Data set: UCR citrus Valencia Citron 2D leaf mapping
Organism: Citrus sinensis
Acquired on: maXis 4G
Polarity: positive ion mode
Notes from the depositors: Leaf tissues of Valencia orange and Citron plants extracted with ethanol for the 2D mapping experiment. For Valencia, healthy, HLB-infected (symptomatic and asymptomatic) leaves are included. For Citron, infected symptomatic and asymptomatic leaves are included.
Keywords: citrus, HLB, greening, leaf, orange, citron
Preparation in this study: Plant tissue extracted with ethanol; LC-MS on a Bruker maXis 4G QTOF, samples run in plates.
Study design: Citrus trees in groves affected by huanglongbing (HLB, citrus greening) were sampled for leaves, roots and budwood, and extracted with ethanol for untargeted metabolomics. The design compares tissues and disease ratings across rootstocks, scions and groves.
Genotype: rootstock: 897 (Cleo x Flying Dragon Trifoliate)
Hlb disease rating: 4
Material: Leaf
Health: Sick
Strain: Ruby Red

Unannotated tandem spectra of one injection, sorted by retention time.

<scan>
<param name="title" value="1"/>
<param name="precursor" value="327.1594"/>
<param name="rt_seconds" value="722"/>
<mz>116.971 158.963 162.909 204.033 215.889 217.034 238.881 239.059 241.022 241.135 242.059 243.896 248.901 251.922 253.909 255.071 258.882 259.107 261.895 271.098 273.091 279.906 284.908 285.124 285.917 297.110 297.137 306.838</mz>
<y>165 159 132 146 146 146 271 198 245 172 165 238 165 179 232 139 165 198 999 728 159 331 139 185 423 245 159 152</y>
</scan>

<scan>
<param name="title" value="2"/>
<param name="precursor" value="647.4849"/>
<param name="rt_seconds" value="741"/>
<mz>80.950 89.054 128.953 130.037 162.100 183.966 222.974 265.270 293.203 306.864 331.268 335.225 344.804 391.152 391.246 400.993 407.756 505.669 522.660 554.958 600.872 605.295 644.457 645.084 645.355 645.453 645.716 647.489</mz>
<y>28 28 29 47 34 34 28 36 40 28 40 88 32 44 48 34 29 40 34 34 29 39 79 30 39 33 40 999</y>
</scan>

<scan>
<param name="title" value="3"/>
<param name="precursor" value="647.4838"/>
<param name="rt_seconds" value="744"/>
<mz>116.045 123.115 184.848 184.887 205.069 257.231 283.278 301.005 308.817 313.120 331.187 486.003 500.274 509.415 512.902 519.342 519.410 520.397 522.484 533.396 566.621 584.621 615.503 617.281 623.226 644.457 645.461 647.492</mz>
<y>41 41 38 75 47 36 36 38 55 44 42 39 39 38 39 38 42 36 38 41 44 55 42 49 44 481 129 999</y>
</scan>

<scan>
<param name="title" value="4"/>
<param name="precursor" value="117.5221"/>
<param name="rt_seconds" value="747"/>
<mz>76.930 77.933 85.944</mz>
<y>928 642 999</y>
</scan>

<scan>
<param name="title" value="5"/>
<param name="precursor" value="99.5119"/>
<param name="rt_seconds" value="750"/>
<mz>88.006 97.009 98.007</mz>
<y>92 999 76</y>
</scan>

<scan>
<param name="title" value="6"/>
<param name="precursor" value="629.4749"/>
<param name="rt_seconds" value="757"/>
<mz>179.213 190.905 226.947 241.194 261.212 269.126 279.229 291.254 299.194 300.836 306.912 317.212 324.804 337.252 373.236 438.891 489.789 492.366 523.732 559.401 564.910 590.522 607.977 609.377 613.493 626.345 627.514 629.476</mz>
<y>16 33 16 11 14 12 12 14 14 13 13 14 12 18 32 11 15 15 17 17 14 13 13 17 17 25 15 999</y>
</scan>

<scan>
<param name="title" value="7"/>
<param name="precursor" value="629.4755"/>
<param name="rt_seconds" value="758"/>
<mz>131.069 133.065 158.962 158.978 179.140 191.895 192.933 226.947 238.923 258.256 262.924 290.828 295.102 297.844 337.264 373.247 374.235 459.775 486.323 535.790 598.731 626.346 626.375 626.853 627.364 627.462 627.493 629.480</mz>
<y>125 84 129 95 99 152 91 95 106 95 110 91 114 95 80 167 91 118 84 84 84 110 99 118 84 160 125 999</y>
</scan>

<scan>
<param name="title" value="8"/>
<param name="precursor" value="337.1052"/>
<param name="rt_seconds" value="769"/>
<mz>81.072 167.921 184.886 190.903 218.876 237.079 247.164 269.083 271.204 272.873 290.876 294.206 296.136 297.000 335.186 337.104</mz>
<y>113 85 64 71 67 46 96 57 67 106 74 89 74 60 71 999</y>
</scan>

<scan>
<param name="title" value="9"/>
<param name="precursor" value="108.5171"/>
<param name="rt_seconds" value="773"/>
<mz>97.009 98.015 108.519</mz>
<y>236 264 999</y>
</scan>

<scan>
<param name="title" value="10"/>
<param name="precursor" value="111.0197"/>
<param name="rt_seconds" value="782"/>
<mz>78.999 79.994 88.002 89.000 97.009 97.076 98.007 99.902 100.014 101.008 103.941 106.014 107.011 109.018 111.021</mz>
<y>121 32 348 37 999 47 316 28 76 25 29 554 87 280 72</y>
</scan>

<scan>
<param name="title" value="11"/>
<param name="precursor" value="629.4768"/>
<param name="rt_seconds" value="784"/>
<mz>117.088 147.114 151.147 179.161 226.949 256.163 265.185 268.857 317.210 318.205 325.705 339.261 345.825 373.241 374.238 375.246 398.900 412.742 415.019 458.764 501.388 584.997 586.535 590.063 592.807 604.506 627.354 629.479</mz>
<y>15 15 15 21 26 15 14 16 154 42 16 16 15 49 14 14 17 15 16 15 15 14 14 16 16 16 20 999</y>
</scan>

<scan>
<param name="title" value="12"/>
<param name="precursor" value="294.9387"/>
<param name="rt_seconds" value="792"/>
<mz>90.976 95.085 158.967 160.037 167.081 187.089 226.953 237.262 252.061 254.277 256.118</mz>
<y>999 326 757 252 116 221 284 347 200 179 400</y>
</scan>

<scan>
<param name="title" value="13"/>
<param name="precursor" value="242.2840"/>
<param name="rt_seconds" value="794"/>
<mz>85.102 90.976 140.991 147.007 151.087 155.080 158.957 159.055 162.905 173.082 174.103 184.882 185.061 187.037 187.071 192.870 196.950 198.096 203.055 206.156 215.064 220.867 240.238 242.287</mz>
<y>216 95 72 87 61 87 68 61 84 84 68 140 99 160 68 68 84 84 137 65 49 99 53 999</y>
</scan>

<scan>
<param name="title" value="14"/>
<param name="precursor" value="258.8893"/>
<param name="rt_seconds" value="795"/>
<mz>80.947 90.975 91.981 92.981 115.058 172.075 186.063 187.072 189.050 201.055 203.035 203.068 206.049 217.036 227.054 227.080 229.044 230.055 240.276 241.890 243.063 244.074 244.255 252.916 257.143 257.167</mz>
<y>351 999 135 189 189 169 142 115 162 148 344 148 148 135 88 121 203 155 155 169 81 452 95 155 148 121</y>
</scan>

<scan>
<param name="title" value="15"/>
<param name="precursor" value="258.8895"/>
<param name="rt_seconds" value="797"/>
<mz>76.058 90.977 121.844 123.937 141.951 144.094 145.065 172.051 189.050 201.015 202.088 205.046 217.040 217.088 220.865 227.062 229.014 229.048 229.873 230.051 231.009 232.133 241.081 243.060 251.899 257.127 257.156</mz>
<y>121 999 161 98 103 144 121 92 161 121 75 350 167 63 121 144 132 764 126 109 161 92 132 109 144 98 115</y>
</scan>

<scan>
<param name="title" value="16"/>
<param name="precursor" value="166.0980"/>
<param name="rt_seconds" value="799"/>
<mz>80.953 116.973 124.059 124.083 125.080 126.082 147.067 149.067 166.099</mz>
<y>77 99 95 383 90 86 112 82 999</y>
</scan>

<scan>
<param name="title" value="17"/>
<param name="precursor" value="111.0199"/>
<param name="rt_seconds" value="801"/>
<mz>79.998 88.004 89.003 96.987 97.010 98.009 100.012 101.011 101.056 102.957 105.974 106.015 108.997 109.019 111.023</mz>
<y>93 422 165 50 999 372 215 69 48 61 74 345 64 199 162</y>
</scan>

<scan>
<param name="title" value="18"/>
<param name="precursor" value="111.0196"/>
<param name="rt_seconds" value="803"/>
<mz>88.004 88.999 93.998 97.009 98.006 99.005 99.035 100.016 101.010 102.957 104.949 106.013 107.013 109.017 111.021</mz>
<y>280 80 76 999 178 60 54 68 192 74 48 390 114 304 166</y>
</scan>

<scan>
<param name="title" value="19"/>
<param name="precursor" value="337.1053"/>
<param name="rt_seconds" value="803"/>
<mz>137.133 180.097 190.896 199.150 201.043 215.055 240.917 261.047 267.080 276.062 286.687 302.790 314.173 337.104</mz>
<y>127 51 87 87 83 90 62 145 90 72 90 83 51 999</y>
</scan>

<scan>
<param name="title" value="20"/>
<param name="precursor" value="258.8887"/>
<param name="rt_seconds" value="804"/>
<mz>90.953 90.977 133.976 145.090 157.071 158.066 162.032 175.104 177.972 189.054 190.010 190.027 190.055 190.900 196.150 201.057 201.859 202.024 202.146 203.070 203.091 205.048 227.075 229.049 230.061 243.060 248.906 257.064</mz>
<y>116 999 110 122 140 140 158 164 110 177 122 134 244 219 134 116 164 110 146 140 177 201 219 116 201 244 171 134</y>
</scan>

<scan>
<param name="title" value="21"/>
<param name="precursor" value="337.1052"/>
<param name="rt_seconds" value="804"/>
<mz>81.038 90.978 107.969 113.122 133.002 133.080 182.195 216.925 231.046 234.031 252.966 270.935 279.102 321.313 335.206 337.103</mz>
<y>86 113 117 70 86 120 120 86 86 78 128 140 43 62 144 999</y>
</scan>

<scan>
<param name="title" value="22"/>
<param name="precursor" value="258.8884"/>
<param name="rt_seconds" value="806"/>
<mz>90.954 90.976 132.995 136.109 147.992 171.085 189.051 190.860 190.966 200.966 202.064 203.066 215.082 217.070 227.068 228.076 229.042 231.065 240.206 243.014 243.063 244.078 257.113 257.142</mz>
<y>60 999 66 54 81 57 161 54 75 98 51 63 113 48 104 57 66 110 66 54 221 78 173 48</y>
</scan>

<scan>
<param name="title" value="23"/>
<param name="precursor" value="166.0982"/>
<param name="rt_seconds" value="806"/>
<mz>82.057 123.068 124.037 124.088 125.066 125.089 127.045 148.031 148.085 149.069 166.099</mz>
<y>66 52 74 269 151 295 55 107 203 96 999</y>
</scan>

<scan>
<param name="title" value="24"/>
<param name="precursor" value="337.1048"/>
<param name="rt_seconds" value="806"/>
<mz>80.948 82.948 107.967 151.145 167.925 195.040 203.032 253.139 262.838 303.216</mz>
<y>410 339 999 339 393 410 321 428 285 250</y>
</scan>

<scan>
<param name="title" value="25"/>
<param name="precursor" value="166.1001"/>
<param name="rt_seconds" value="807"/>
<mz>96.078 107.965 124.085 125.063 137.968 148.085 166.100</mz>
<y>147 107 830 165 76 187 999</y>
</scan>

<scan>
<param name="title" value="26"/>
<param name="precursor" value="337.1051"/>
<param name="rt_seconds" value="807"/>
<mz>80.942 89.058 173.005 190.899 200.937 243.052 252.879 300.793 308.894 311.161 313.725 319.225 337.105</mz>
<y>81 122 59 210 81 55 88 66 66 81 70 81 999</y>
</scan>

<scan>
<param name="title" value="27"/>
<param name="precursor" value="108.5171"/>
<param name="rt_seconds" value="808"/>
<mz>80.944 98.951</mz>
<y>934 999</y>
</scan>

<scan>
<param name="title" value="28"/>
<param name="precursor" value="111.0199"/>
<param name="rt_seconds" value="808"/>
<mz>79.001 83.057 87.989 88.006 88.066 88.999 97.009 97.134 98.958 100.015 102.952 106.014 107.011 109.019</mz>
<y>100 69 106 330 71 77 999 34 40 227 61 671 166 169</y>
</scan>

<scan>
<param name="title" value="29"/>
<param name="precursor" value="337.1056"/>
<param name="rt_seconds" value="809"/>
<mz>80.946 107.966 142.077 187.095 203.051 252.865 318.781 337.105</mz>
<y>39 62 33 50 31 46 35 999</y>
</scan>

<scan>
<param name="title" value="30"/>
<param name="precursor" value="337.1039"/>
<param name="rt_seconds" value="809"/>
<mz>82.940 125.976 158.966 170.963 184.886 198.987 200.861 226.100 230.869 267.073 277.918 279.157 282.093 335.094 337.103</mz>
<y>80 60 76 70 196 90 106 76 63 40 66 83 106 96 999</y>
</scan>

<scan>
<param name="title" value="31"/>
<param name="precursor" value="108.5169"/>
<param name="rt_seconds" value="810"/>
<mz>98.012</mz>
<y>999</y>
</scan>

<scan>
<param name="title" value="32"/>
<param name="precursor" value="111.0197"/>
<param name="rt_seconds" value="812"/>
<mz>79.000 88.003 89.002 97.009 98.008 100.014 106.015 107.009 109.019</mz>
<y>82 429 73 999 274 82 711 220 652</y>
</scan>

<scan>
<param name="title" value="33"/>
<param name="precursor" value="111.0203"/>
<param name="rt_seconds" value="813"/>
<mz>79.995 86.879 89.004 91.010 97.009 98.009 100.116 106.014 107.014 107.864 109.019 111.018</mz>
<y>62 62 79 34 999 132 23 733 83 38 219 70</y>
</scan>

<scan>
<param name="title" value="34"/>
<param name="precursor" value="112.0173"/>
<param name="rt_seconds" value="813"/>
<mz>80.008 87.992 88.006 88.041 89.000 97.009 98.005 100.011 103.889 106.013 107.013 109.019 110.015</mz>
<y>34 102 89 68 108 999 170 219 99 432 219 219 142</y>
</scan>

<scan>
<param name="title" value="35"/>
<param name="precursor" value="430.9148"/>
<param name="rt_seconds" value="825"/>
<mz>80.937 82.944 90.976 156.985 158.963 184.888 203.092 203.863 206.899 226.949 239.028 240.974 258.899 268.978 292.981 294.941 306.900 343.013 362.836 362.948 366.127 373.138 382.758 383.863 389.795 428.336 429.331 429.376</mz>
<y>100 100 373 96 500 296 88 100 85 999 65 65 69 115 73 81 154 61 115 161 88 92 146 61 58 65 119 92</y>
</scan>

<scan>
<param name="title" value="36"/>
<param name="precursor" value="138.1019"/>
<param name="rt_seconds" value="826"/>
<mz>98.049 111.055 116.979 122.062 126.972 135.971 138.100</mz>
<y>67 94 124 67 114 98 999</y>
</scan>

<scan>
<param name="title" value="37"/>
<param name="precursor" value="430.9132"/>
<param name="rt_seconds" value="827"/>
<mz>90.976 96.922 158.960 162.995 165.091 208.890 216.919 226.951 227.952 258.978 262.076 262.818 265.918 283.154 299.115 320.866 361.163 362.923 363.294 366.950 388.848 388.934 428.222 428.295 428.333 428.727 429.234 429.367</mz>
<y>468 41 218 58 102 56 49 999 49 46 65 63 46 63 63 124 44 82 65 70 46 49 97 58 56 87 90 97</y>
</scan>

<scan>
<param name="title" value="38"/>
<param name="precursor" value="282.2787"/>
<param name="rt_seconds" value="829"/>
<mz>80.945 83.084 97.103 111.115 142.164 148.940 153.161 173.837 186.111 192.842 208.179 211.045 216.869 216.922 223.197 226.873 233.888 240.264 241.114 241.278 242.142 255.184 279.902 282.276</mz>
<y>54 198 105 79 112 83 69 72 76 58 76 69 54 321 58 94 72 58 83 79 115 94 151 999</y>
</scan>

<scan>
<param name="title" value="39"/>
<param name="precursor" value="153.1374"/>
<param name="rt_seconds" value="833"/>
<mz>96.045 113.064 113.112 124.085 135.056 153.135</mz>
<y>75 103 103 154 68 999</y>
</scan>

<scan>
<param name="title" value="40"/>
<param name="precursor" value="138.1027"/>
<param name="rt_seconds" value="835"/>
<mz>80.949 95.043 97.071 120.090 121.098 122.092 138.100</mz>
<y>103 53 183 107 107 107 999</y>
</scan>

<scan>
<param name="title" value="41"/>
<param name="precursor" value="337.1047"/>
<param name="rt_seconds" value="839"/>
<mz>82.941 90.979 134.995 141.138 200.939 226.011 226.950 234.041 241.064 244.902 270.969 275.961 277.133 282.187 295.021 296.332 333.929 337.105</mz>
<y>65 93 75 78 62 78 40 59 44 109 100 78 47 90 78 96 34 999</y>
</scan>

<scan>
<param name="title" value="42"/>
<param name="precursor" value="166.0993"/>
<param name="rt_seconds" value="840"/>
<mz>107.059 124.088 125.081 125.106 129.027 148.077 149.079 150.055 166.099</mz>
<y>96 894 342 114 53 127 149 110 999</y>
</scan>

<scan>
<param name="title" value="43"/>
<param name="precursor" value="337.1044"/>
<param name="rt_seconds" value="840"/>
<mz>83.038 156.948 184.092 196.065 225.042 238.100 295.126 296.318 297.115 301.882 321.301 334.973 335.137 335.250 337.106</mz>
<y>99 95 119 155 83 48 91 111 87 71 63 123 91 79 999</y>
</scan>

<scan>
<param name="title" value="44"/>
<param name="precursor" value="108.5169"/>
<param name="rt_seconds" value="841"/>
<mz>99.509 106.016 108.515</mz>
<y>999 599 742</y>
</scan>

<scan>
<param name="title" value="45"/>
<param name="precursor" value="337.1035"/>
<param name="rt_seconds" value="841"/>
<mz>90.978 111.113 140.069 182.100 203.050 204.994 215.132 254.983 269.876 270.989 277.130 288.061 294.100 294.207 294.999 296.333 299.132 335.307 337.103</mz>
<y>73 70 79 76 70 45 51 54 112 79 39 64 76 82 70 61 33 70 999</y>
</scan>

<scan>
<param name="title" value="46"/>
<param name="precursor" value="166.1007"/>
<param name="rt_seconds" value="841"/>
<mz>83.062 84.959 124.084 125.087 148.085 149.117 166.103</mz>
<y>176 121 684 321 279 145 999</y>
</scan>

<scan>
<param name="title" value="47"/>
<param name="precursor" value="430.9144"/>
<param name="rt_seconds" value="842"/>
<mz>90.977 118.970 158.962 175.059 200.950 216.918 226.952 229.775 250.937 261.074 262.926 262.988 265.035 280.889 294.955 296.865 303.990 306.898 347.001 362.926 363.785 366.975 375.029 415.250 428.240 428.742 429.294 429.326</mz>
<y>389 54 255 41 43 45 999 54 50 45 79 47 45 52 97 43 41 50 56 244 56 54 52 45 52 93 131 50</y>
</scan>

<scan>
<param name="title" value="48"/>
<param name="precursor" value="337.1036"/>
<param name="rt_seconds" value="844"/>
<mz>80.949 83.085 90.977 97.101 134.993 159.073 203.901 226.944 335.170 335.219 337.103</mz>
<y>83 42 135 39 62 39 47 42 104 49 999</y>
</scan>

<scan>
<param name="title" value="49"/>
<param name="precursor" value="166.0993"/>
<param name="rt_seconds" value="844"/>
<mz>80.947 82.945 83.059 107.062 107.965 109.100 124.085 125.061 125.086 125.167 126.086 134.848 137.107 148.106 166.097</mz>
<y>175 75 149 93 63 75 183 45 205 52 198 127 104 78 999</y>
</scan>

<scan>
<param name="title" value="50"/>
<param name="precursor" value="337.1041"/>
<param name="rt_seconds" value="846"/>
<mz>123.117 162.999 175.993 198.862 200.863 259.004 267.898 281.112 296.313 297.107 308.916 335.271 337.106</mz>
<y>66 84 51 60 102 54 63 54 57 66 54 54 999</y>
</scan>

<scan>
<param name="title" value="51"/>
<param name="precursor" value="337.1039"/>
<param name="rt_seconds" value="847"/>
<mz>90.976 98.920 167.923 170.028 174.090 184.892 200.860 204.013 226.880 226.953 248.959 296.142 335.116 337.107</mz>
<y>60 123 56 56 77 91 95 63 63 70 81 98 56 999</y>
</scan>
